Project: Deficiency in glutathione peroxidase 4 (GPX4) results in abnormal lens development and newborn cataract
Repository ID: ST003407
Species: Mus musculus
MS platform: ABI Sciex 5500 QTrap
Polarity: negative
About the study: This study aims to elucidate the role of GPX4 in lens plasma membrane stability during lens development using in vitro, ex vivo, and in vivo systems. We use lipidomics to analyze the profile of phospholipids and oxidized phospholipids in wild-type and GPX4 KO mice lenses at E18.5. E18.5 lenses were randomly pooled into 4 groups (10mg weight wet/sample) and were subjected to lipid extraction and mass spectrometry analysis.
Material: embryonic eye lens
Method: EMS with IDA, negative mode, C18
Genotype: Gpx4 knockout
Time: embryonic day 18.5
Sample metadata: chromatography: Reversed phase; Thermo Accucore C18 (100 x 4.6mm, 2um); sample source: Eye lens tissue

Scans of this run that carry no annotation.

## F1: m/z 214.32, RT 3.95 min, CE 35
155.35(999)
156.30(174)
214.60(59)

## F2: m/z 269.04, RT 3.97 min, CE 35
116.19(367)
154.20(96)
164.34(319)
184.41(295)
197.22(223)
204.19(181)
208.45(132)
224.46(156)
228.45(481)
248.46(999)

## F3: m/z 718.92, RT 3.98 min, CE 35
384.50(752)
400.57(618)
466.47(640)
494.68(595)
514.42(382)
534.39(707)
578.61(382)
658.57(505)
698.55(449)
718.74(999)

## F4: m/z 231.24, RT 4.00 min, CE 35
116.40(226)
142.60(161)
166.60(137)
170.43(290)
182.50(371)
190.45(185)
191.09(355)
202.48(161)
210.38(999)
212.59(129)

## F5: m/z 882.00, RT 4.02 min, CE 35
172.30(509)
419.59(377)
436.47(452)
442.68(396)
453.41(848)
544.71(584)
587.56(509)
657.76(471)
697.59(603)
881.81(999)

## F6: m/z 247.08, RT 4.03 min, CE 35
156.48(122)
158.34(101)
178.44(183)
180.33(117)
182.16(218)
199.52(137)
200.49(999)
202.34(112)
206.48(213)
226.43(446)

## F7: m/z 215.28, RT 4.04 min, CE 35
154.24(90)
155.38(520)
156.38(999)
157.60(165)
186.15(22)

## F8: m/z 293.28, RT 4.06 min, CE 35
191.84(200)
192.59(637)
193.46(225)
219.42(225)
228.37(200)
235.48(999)
244.32(375)
248.58(949)
252.17(412)
274.43(687)

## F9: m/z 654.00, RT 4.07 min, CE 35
316.34(500)
328.35(366)
356.45(553)
376.55(437)
429.24(482)
469.39(357)
485.28(401)
533.40(375)
593.58(357)
653.72(999)

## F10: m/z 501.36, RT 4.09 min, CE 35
316.30(918)
336.36(360)
354.59(337)
356.37(918)
376.41(389)
400.36(378)
420.33(436)
440.38(621)
460.41(697)
480.48(999)

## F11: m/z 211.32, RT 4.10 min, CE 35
136.30(100)
138.33(112)
140.24(175)
155.43(587)
166.42(724)
170.39(899)
172.82(150)
182.34(50)
183.48(50)
190.31(999)

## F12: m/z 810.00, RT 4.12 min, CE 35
302.42(434)
360.24(358)
404.43(320)
418.59(264)
452.39(547)
512.50(333)
525.62(383)
537.73(258)
769.71(371)
809.81(999)

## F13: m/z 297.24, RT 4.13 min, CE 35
112.30(462)
168.61(294)
182.64(272)
216.31(441)
224.53(367)
228.28(309)
232.24(602)
256.35(529)
276.29(999)
278.55(500)

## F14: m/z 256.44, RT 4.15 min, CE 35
148.59(125)
154.23(999)
166.29(112)
188.49(108)
192.22(194)
196.41(370)
210.33(301)
216.37(310)
236.48(379)
256.35(676)

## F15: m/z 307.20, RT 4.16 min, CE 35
170.64(191)
176.73(227)
202.43(354)
214.55(291)
220.51(327)
238.33(291)
246.48(472)
262.74(254)
266.33(999)
286.37(454)

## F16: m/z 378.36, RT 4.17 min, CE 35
118.23(496)
290.40(95)
309.54(89)
310.40(89)
318.32(204)
318.83(255)
337.48(153)
338.47(356)
358.35(216)
378.44(999)

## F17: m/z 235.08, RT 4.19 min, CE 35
148.46(125)
162.33(100)
166.22(462)
170.33(325)
171.48(112)
186.60(200)
190.75(725)
194.38(512)
214.26(999)
216.52(687)

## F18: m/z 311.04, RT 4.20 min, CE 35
166.20(199)
186.51(209)
222.34(285)
230.07(214)
250.50(596)
266.67(275)
270.35(652)
274.14(999)
290.36(566)
292.53(566)

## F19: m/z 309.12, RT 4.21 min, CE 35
196.36(188)
204.40(999)
205.05(274)
205.95(188)
208.47(577)
224.28(308)
224.82(205)
244.25(337)
268.37(360)
288.26(462)

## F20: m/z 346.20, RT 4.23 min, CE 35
299.35(178)
329.65(91)
330.48(999)

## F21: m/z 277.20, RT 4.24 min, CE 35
164.49(147)
176.64(153)
180.43(108)
192.33(999)
212.25(204)
216.35(176)
228.39(363)
232.48(153)
236.37(323)
256.40(522)

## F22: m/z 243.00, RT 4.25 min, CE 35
116.16(326)
154.21(376)
174.12(475)
181.21(416)
182.38(455)
194.19(337)
202.42(624)
214.46(426)
222.46(999)
224.35(208)

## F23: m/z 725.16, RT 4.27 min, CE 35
432.31(776)
454.53(660)
460.37(999)
480.45(776)
520.53(642)
540.53(544)
560.59(678)
624.55(954)
684.67(714)
704.74(535)

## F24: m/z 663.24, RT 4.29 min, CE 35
347.49(592)
386.39(421)
438.46(421)
458.41(565)
472.43(460)
478.58(828)
496.45(999)
562.53(605)
602.66(434)
642.51(684)

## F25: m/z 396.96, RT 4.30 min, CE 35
228.40(203)
272.39(283)
298.62(271)
316.39(585)
328.50(390)
336.53(243)
348.34(235)
350.64(203)
356.41(999)
376.44(991)

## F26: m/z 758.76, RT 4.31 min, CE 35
352.31(824)
392.96(951)
404.53(650)
466.32(666)
504.77(698)
514.47(729)
554.58(682)
598.54(650)
678.54(872)
758.72(999)

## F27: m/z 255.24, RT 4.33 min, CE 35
142.53(139)
152.46(156)
170.41(999)
190.53(217)
192.60(156)
194.48(339)
210.60(174)
214.27(773)
234.29(461)
236.51(235)

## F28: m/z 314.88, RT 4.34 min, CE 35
166.24(124)
182.54(134)
210.53(209)
234.38(202)
246.58(127)
254.38(229)
266.24(206)
268.53(999)
274.30(255)
294.39(597)

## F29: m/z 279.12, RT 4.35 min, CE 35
154.18(178)
167.31(134)
192.50(633)
194.42(268)
210.28(187)
214.45(294)
218.33(437)
232.19(999)
238.34(571)
258.50(803)

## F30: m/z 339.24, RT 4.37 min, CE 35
162.47(861)
214.39(192)
230.47(261)
235.49(177)
254.34(162)
278.38(266)
282.63(212)
298.27(856)
318.50(999)
320.44(221)

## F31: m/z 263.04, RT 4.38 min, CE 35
108.53(89)
178.29(399)
182.35(110)
194.39(154)
202.43(121)
214.39(133)
218.43(152)
222.21(462)
242.35(999)
243.54(96)

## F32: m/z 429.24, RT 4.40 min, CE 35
284.40(201)
304.37(529)
306.49(187)
308.43(283)
324.49(277)
340.40(335)
348.54(197)
368.41(902)
388.31(401)
408.36(999)

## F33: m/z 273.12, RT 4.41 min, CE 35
168.51(423)
170.54(278)
184.46(179)
186.81(172)
188.34(443)
208.29(265)
212.30(185)
232.36(999)
244.36(364)
252.37(695)

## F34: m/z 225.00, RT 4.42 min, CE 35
140.24(65)
164.43(70)
175.84(61)
176.32(109)
178.36(61)
180.45(284)
184.44(157)
196.31(83)
204.36(999)
207.00(96)

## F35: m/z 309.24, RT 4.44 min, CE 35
135.18(160)
151.18(173)
180.48(187)
204.31(999)
208.70(329)
220.38(225)
224.31(527)
248.43(264)
268.30(409)
288.42(440)

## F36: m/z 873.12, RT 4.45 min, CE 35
338.61(549)
398.28(524)
444.45(450)
600.60(524)
668.65(500)
672.47(475)
686.73(999)
708.61(549)
752.67(599)
762.60(524)

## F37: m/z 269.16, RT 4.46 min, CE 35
164.42(287)
182.65(319)
184.45(238)
188.31(557)
196.52(262)
208.36(180)
228.41(360)
240.46(213)
248.35(999)
250.53(835)

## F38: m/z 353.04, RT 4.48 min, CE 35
204.22(141)
208.10(169)
220.43(205)
228.16(141)
248.51(294)
272.41(266)
306.50(145)
312.38(797)
332.48(999)
334.41(189)

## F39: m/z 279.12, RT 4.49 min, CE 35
130.44(97)
146.32(161)
194.40(653)
198.13(113)
214.47(274)
218.27(121)
230.40(137)
232.43(999)
238.21(387)
258.31(508)

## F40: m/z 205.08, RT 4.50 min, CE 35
116.37(425)
120.28(514)
136.25(66)
140.25(105)
144.20(77)
154.38(94)
160.28(166)
164.29(999)
184.34(370)
205.34(61)

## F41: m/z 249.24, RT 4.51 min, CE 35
116.46(179)
128.14(60)
160.42(373)
162.30(179)
164.23(119)
180.82(746)
198.60(268)
208.31(388)
228.43(999)
249.35(820)

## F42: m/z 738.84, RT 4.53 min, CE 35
405.97(593)
470.42(453)
534.55(674)
538.52(500)
552.62(569)
638.55(430)
678.66(418)
698.59(732)
718.60(581)
738.64(999)

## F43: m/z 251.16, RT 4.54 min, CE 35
146.29(597)
178.51(869)
182.36(558)
190.34(493)
204.56(636)
206.54(493)
210.27(999)
214.57(856)
222.51(791)
230.11(675)

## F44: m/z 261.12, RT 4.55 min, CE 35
124.47(31)
154.18(119)
156.31(31)
176.20(34)
192.32(31)
196.57(67)
213.45(121)
214.52(999)
220.22(55)
240.35(155)

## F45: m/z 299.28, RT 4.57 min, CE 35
154.21(288)
196.33(999)
238.51(662)
252.19(72)
278.41(137)
299.57(913)

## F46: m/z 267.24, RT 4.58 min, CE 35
110.16(465)
130.40(345)
165.12(362)
178.30(655)
206.42(999)
216.51(379)
220.63(792)
222.62(465)
226.21(689)
246.32(930)

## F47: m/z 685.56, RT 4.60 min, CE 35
311.75(344)
373.61(153)
388.43(160)
432.37(175)
457.44(254)
472.78(147)
585.59(147)
625.55(191)
665.67(200)
685.26(999)

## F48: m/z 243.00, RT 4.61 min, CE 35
116.41(534)
128.28(413)
178.31(500)
181.65(276)
182.41(293)
194.27(353)
198.41(293)
202.35(491)
214.43(396)
222.34(999)

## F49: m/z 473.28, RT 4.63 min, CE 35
171.41(490)
172.16(155)
298.44(999)
300.22(130)
304.55(160)
328.39(200)
352.34(85)
432.35(80)
452.43(90)

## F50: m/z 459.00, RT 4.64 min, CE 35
306.36(254)
314.47(922)
332.44(520)
334.44(479)
354.46(807)
358.40(618)
378.38(671)
398.35(683)
418.39(878)
438.39(999)

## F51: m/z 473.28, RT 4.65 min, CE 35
172.44(819)
298.50(899)
328.18(999)
368.04(300)
456.72(640)

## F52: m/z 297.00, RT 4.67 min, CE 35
124.20(174)
166.34(386)
168.36(469)
172.44(159)
180.36(113)
232.28(999)
236.05(409)
248.37(189)
256.37(545)
276.31(325)

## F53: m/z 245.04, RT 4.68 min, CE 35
176.29(180)
178.21(193)
180.44(900)
184.47(146)
198.50(999)
200.34(184)
201.63(146)
204.31(999)
216.59(368)
224.38(815)

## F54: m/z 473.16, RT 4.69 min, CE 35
171.31(832)
172.25(999)
298.46(624)

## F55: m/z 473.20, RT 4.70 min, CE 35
172.29(999)
298.92(403)
456.74(368)

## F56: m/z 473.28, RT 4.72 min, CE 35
171.91(256)
204.44(931)
442.67(325)
456.60(999)
457.75(282)

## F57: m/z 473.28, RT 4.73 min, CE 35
456.73(999)

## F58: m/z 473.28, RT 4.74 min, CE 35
204.48(999)
456.71(653)
457.67(134)

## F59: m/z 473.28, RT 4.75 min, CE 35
204.47(999)
456.64(773)

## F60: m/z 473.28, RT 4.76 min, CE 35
204.47(433)
456.65(999)
457.70(203)

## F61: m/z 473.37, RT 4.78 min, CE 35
204.50(440)
266.89(98)
442.84(238)
456.72(999)
457.79(103)

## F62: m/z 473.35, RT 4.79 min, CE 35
204.60(695)
456.75(999)
458.08(176)

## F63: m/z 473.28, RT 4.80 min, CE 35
204.55(726)
442.90(219)
456.71(999)
457.44(246)

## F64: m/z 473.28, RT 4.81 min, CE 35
298.44(999)

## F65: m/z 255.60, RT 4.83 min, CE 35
152.08(32)
157.07(72)
171.46(57)
187.28(36)
194.49(72)
195.52(87)
210.64(40)
215.35(141)
235.34(40)
255.47(999)

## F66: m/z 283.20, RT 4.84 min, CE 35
136.34(189)
175.44(226)
182.46(254)
198.62(273)
214.45(236)
222.15(424)
242.57(443)
262.30(999)
264.40(207)
283.54(292)

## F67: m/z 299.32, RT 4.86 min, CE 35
196.42(524)
238.51(999)

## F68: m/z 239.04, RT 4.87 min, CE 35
134.26(300)
154.21(254)
178.10(472)
178.55(327)
194.43(972)
195.15(545)
196.53(608)
198.42(999)
218.43(618)
222.46(327)

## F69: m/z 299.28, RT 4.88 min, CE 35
115.86(48)
154.32(226)
196.16(365)
218.90(48)
238.51(586)
239.37(207)
259.29(43)
299.49(999)

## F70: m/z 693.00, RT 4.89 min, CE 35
346.32(434)
366.36(434)
396.53(536)
442.44(492)
488.49(739)
519.54(709)
592.56(999)
612.44(666)
672.63(579)
692.63(753)

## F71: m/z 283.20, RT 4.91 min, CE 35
194.30(131)
196.44(491)
198.36(344)
222.57(999)
232.32(344)
234.13(262)
238.38(360)
242.33(360)
262.69(164)
264.26(164)

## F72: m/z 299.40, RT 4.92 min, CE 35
154.33(633)
155.10(32)
182.14(32)
196.35(820)
197.23(57)
238.44(999)
240.99(24)
280.70(49)

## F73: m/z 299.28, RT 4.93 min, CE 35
154.19(348)
154.62(325)
194.84(39)
196.38(999)
232.08(70)
238.46(379)
278.34(186)

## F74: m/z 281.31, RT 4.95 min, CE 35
132.62(333)
152.30(479)
166.12(437)
176.32(603)
196.30(780)
216.47(343)
220.48(489)
232.29(479)
240.29(999)
260.30(780)

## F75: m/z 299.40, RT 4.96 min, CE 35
196.23(477)
197.22(54)
231.74(36)
238.50(306)
299.71(999)

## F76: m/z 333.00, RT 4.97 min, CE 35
184.34(117)
208.43(111)
228.35(322)
248.06(117)
252.49(117)
272.52(366)
292.44(250)
312.50(999)
314.50(166)
333.35(117)

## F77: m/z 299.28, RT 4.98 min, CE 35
154.32(323)
154.98(17)
196.47(386)
198.84(68)
238.45(210)
252.12(102)
280.70(28)
299.47(999)

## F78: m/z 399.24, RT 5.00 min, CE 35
198.62(258)
256.64(359)
266.54(350)
298.38(663)
314.44(290)
318.45(787)
330.42(281)
338.18(378)
358.40(612)
378.47(999)

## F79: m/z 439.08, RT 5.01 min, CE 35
298.44(583)
314.49(290)
318.51(542)
330.39(261)
334.46(351)
354.30(277)
358.43(351)
378.39(999)
398.43(436)
418.44(603)

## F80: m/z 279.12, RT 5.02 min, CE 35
117.83(520)
150.37(468)
170.82(322)
192.21(343)
194.39(374)
210.54(666)
218.40(343)
232.25(925)
238.35(999)
258.37(832)

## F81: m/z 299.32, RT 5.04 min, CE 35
154.23(224)
196.47(512)
238.37(288)
239.16(15)
299.48(999)

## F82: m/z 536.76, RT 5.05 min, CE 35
328.34(206)
352.47(504)
372.38(511)
392.42(542)
436.51(235)
456.48(250)
476.40(260)
496.43(292)
516.56(545)
536.59(999)

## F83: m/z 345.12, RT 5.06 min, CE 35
196.43(44)
238.41(93)
298.44(999)
299.45(61)
304.55(33)

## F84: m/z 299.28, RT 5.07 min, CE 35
154.41(302)
182.28(198)
196.40(612)
238.47(782)
299.59(999)

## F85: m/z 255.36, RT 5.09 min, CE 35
142.35(359)
152.27(367)
158.69(328)
170.28(999)
194.67(429)
210.50(359)
214.27(624)
214.85(304)
234.35(773)
255.43(515)

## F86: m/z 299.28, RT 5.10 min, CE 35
120.03(37)
154.38(744)
196.33(999)
197.12(61)
238.49(792)
278.13(85)
297.33(219)

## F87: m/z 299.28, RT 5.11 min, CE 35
136.08(17)
154.35(342)
196.28(519)
232.11(30)
238.30(270)
299.59(999)

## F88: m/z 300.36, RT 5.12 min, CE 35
111.99(47)
155.19(35)
196.47(106)
197.30(213)
215.88(12)
232.38(118)
238.28(30)
238.76(89)
239.61(127)
300.62(999)

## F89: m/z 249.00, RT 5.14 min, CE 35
164.72(666)
168.54(166)
189.81(250)
204.50(416)
208.44(875)
228.41(791)
249.14(999)

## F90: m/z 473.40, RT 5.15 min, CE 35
156.01(65)
171.48(716)
172.33(422)
266.45(999)
298.30(449)
328.33(63)
473.71(99)

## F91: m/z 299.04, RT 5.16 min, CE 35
154.15(495)
168.00(59)
180.22(31)
196.35(999)
214.20(51)
238.44(622)
239.03(34)

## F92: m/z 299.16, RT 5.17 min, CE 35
154.24(999)
194.14(108)
196.12(289)
210.24(397)
238.20(72)
238.60(529)

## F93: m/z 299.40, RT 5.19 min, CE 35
154.22(207)
196.43(414)
238.43(306)
299.48(999)

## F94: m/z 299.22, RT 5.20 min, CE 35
136.18(68)
154.30(760)
155.01(110)
196.53(233)
197.09(68)
238.06(116)
238.66(178)
252.78(27)
299.53(999)

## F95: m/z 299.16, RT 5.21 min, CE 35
136.16(190)
154.22(999)
155.01(141)
196.25(368)

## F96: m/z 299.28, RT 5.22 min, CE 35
196.42(999)
197.04(94)
238.31(717)

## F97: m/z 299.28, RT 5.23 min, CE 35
154.30(345)
196.30(999)
224.96(31)
226.27(21)
230.13(25)
238.29(773)
254.78(70)
258.27(33)
278.11(49)
280.22(21)

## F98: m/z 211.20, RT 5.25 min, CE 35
104.06(188)
122.34(213)
136.37(835)
140.29(254)
142.45(614)
155.38(205)
166.43(999)
170.25(803)
182.32(180)
190.33(663)

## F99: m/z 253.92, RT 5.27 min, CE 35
109.27(466)
129.32(367)
155.18(244)
189.53(211)
196.68(266)
205.17(244)
209.38(866)
213.49(511)
226.48(411)
233.40(999)

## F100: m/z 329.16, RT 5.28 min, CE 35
178.36(113)
180.59(174)
204.34(278)
240.25(152)
244.36(235)
248.29(135)
264.32(113)
268.24(148)
288.48(261)
308.40(999)

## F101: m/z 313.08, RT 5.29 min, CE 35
148.49(340)
188.33(346)
228.32(254)
252.35(405)
264.50(205)
266.50(340)
272.36(999)
284.63(200)
292.39(789)
294.59(216)

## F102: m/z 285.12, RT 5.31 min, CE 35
178.47(244)
180.24(320)
194.50(212)
212.36(178)
216.37(195)
236.23(219)
238.47(230)
244.36(756)
264.40(999)
266.42(195)

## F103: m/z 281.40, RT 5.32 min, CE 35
153.24(320)
184.32(320)
218.96(346)
220.57(400)
234.66(586)
236.43(360)
240.53(999)
260.38(506)
261.16(679)
281.34(626)

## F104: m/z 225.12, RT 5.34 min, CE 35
120.48(185)
136.12(205)
160.31(150)
164.29(144)
176.26(137)
180.36(178)
185.41(137)
196.68(205)
204.24(999)
204.98(205)

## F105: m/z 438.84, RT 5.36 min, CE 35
314.30(382)
318.51(364)
334.30(287)
338.43(259)
350.43(200)
354.42(234)
358.40(481)
378.37(771)
398.39(487)
418.43(999)

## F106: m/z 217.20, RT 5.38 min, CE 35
110.39(318)
126.37(178)
132.22(274)
136.29(197)
152.47(592)
156.36(840)
168.36(172)
172.46(331)
176.30(720)
196.44(999)

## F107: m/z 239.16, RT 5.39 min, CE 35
154.30(497)
170.34(246)
174.50(318)
178.50(268)
190.12(296)
194.50(999)
196.20(156)
198.55(413)
218.28(569)
222.37(246)

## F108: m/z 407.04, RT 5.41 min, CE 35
284.56(504)
292.19(362)
300.42(380)
310.25(592)
318.49(477)
326.53(522)
346.41(981)
366.40(857)
386.44(999)
388.30(389)

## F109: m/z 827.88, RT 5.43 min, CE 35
310.02(571)
349.81(595)
372.60(571)
434.64(714)
480.37(690)
488.36(476)
563.51(904)
603.54(523)
633.84(999)
827.68(856)

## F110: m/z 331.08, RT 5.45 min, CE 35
186.34(106)
206.38(135)
216.24(262)
218.51(127)
226.36(188)
240.57(132)
246.45(154)
270.48(130)
290.38(353)
310.43(999)

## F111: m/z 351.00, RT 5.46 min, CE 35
198.31(134)
218.15(112)
226.37(366)
238.66(119)
246.21(420)
266.37(271)
290.36(243)
302.34(243)
310.42(869)
330.41(999)

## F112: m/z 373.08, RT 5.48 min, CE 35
228.45(399)
248.35(397)
268.27(257)
282.54(197)
304.37(197)
308.45(234)
312.60(999)
332.46(588)
352.45(656)
354.39(188)

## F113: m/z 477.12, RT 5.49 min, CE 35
300.34(480)
304.35(496)
312.42(604)
352.35(465)
356.36(457)
372.49(380)
376.41(573)
416.44(999)
436.33(953)
456.45(736)

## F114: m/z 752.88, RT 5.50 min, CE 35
326.42(394)
394.43(683)
442.46(408)
468.49(460)
508.45(736)
556.26(408)
628.63(776)
652.57(486)
732.66(408)
752.70(999)

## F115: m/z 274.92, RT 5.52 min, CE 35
140.21(144)
170.25(282)
180.39(169)
190.35(144)
214.27(318)
230.37(154)
232.32(402)
234.32(359)
254.40(999)
256.35(173)

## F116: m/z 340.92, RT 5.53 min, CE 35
196.48(155)
208.24(64)
216.32(140)
236.33(187)
238.47(282)
272.31(71)
280.44(239)
300.39(265)
320.52(517)
340.53(999)

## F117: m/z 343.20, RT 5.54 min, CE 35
214.31(130)
238.41(108)
254.54(144)
258.50(189)
262.73(157)
282.38(320)
296.58(751)
302.52(607)
322.53(999)
323.66(90)

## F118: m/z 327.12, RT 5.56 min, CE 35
153.78(226)
222.32(110)
242.37(602)
266.28(246)
278.31(94)
282.60(624)
286.40(294)
298.44(99)
306.37(999)
308.33(94)
